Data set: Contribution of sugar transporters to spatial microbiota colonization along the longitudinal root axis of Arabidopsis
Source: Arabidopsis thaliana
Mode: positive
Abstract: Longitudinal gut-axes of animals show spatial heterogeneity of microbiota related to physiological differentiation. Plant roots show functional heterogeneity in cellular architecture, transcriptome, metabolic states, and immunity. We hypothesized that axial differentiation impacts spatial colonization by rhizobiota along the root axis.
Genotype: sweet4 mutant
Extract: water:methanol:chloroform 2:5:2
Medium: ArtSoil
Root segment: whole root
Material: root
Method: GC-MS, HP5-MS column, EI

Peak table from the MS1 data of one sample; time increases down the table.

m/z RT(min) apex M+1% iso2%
243.1 15.33 2.7e3 - -
203.0 15.33 2.5e3 - -
221.0 15.33 2.4e3 - -
190.0 15.33 1.9e3 - -
271.0 15.33 1.5e3 - -
305.1 15.34 4.1e3 - -
231.0 15.34 3.0e3 - -
435.2 15.34 1.9e3 42 27
306.1 15.34 1.5e3 - -
332.1 15.34 1.5e3 - -
345.1 15.34 1.4e3 - -
157.0 15.39 2.4e3 - -
247.1 15.39 1.9e3 23 -
291.1 15.39 2.8e3 - -
293.2 15.44 8.2e3 32 11
237.0 15.44 1.4e3 27 -
211.0 15.46 3.9e3 15 -
340.0 15.46 1.8e3 - -
243.0 15.46 2.4e3 - -
201.1 15.47 2.0e3 - -
447.1 15.48 1.5e3 - -
332.1 15.49 3.0e3 - -
190.1 15.49 2.5e3 - -
327.1 15.50 1.8e3 - -
174.1 15.50 1.5e3 - -
230.0 15.51 2.2e3 - -
116.0 15.52 6.1e3 - -
161.0 15.52 2.6e3 - -
156.0 15.52 1.3e3 - -
361.2 15.53 4.5e3 30 19
286.2 15.54 4.6e3 30 -
247.0 15.54 1.4e3 - -
102.0 15.54 2.6e3 - -
157.0 15.55 6.2e3 - -
229.0 15.55 5.5e3 - -
190.0 15.55 2.8e3 - -
346.1 15.55 1.3e3 - -
379.1 15.55 1.3e3 - -
189.1 15.55 1.1e4 - -
307.1 15.55 9.8e3 28 11
